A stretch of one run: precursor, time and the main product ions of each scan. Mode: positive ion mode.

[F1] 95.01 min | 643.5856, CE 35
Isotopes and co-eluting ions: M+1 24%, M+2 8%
dominant [>60%]: 625.507 | major [25-60%]: 427.870 533.270 573.478 | minor [5-25%]: 388.928 439.200 459.077 500.519 539.624 590.142

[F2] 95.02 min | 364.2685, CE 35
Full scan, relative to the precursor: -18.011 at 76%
dominant [>60%]: 346.230 | major [25-60%]: 277.699 293.186 315.064 328.860 | minor [5-25%]: 193.145 299.228 314.266 347.189 355.432

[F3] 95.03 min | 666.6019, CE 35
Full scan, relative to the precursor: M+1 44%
dominant [>60%]: 415.988 435.426 485.264 648.134 | major [25-60%]: 423.673 470.658 473.921 577.738 624.664 635.097

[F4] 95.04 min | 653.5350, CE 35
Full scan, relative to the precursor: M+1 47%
dominant [>60%]: 635.719 | minor [5-25%]: 265.308 403.412 443.340 471.524 583.790 599.631 609.687 | trace [<5%]: 369.346 634.974

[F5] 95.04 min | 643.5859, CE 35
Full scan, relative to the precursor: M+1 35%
dominant [>60%]: 625.331 | major [25-60%]: 224.218 257.865 576.048 | minor [5-25%]: 301.326 483.051 489.268 583.333 598.571 627.084

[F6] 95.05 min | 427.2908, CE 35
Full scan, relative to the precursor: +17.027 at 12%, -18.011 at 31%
dominant [>60%]: 409.211 | minor [5-25%]: 233.847 289.277 296.928 305.318 307.189 314.854 332.214 339.198 391.696

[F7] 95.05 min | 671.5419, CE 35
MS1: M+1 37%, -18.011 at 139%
dominant [>60%]: 653.411 | major [25-60%]: 654.448 | minor [5-25%]: 288.231 385.212 401.490 449.261 527.537 543.591 628.376 | trace [<5%]: 397.154

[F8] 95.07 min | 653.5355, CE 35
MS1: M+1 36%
dominant [>60%]: 635.564 | minor [5-25%]: 371.305 383.449 387.265 403.328 418.403 439.534 599.375 610.645 | trace [<5%]: 431.340

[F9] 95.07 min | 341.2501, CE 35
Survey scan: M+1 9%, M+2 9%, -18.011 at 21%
dominant [>60%]: 323.265 | minor [5-25%]: 142.980 210.977 305.207 | trace [<5%]: 120.901 168.970 173.066 176.991 187.165 295.227

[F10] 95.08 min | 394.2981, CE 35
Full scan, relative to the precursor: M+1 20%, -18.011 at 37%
dominant [>60%]: 376.367 | major [25-60%]: 327.393 338.250 348.256 353.087 363.234 | minor [5-25%]: 329.212 341.140 358.846 359.691

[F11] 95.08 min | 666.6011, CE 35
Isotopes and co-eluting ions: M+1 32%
dominant [>60%]: 648.147 | major [25-60%]: 657.873 | minor [5-25%]: 221.147 439.343 452.360 471.352 582.543 597.339 648.836 649.538

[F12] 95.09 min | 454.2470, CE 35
dominant [>60%]: 364.040 436.298 | major [25-60%]: 437.088 | minor [5-25%]: 142.917 164.817 197.130 353.161 390.919 408.822 419.170

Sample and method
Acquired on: LTQ-FT (Thermo Fisher Scientific)
Sample: blank injection
Data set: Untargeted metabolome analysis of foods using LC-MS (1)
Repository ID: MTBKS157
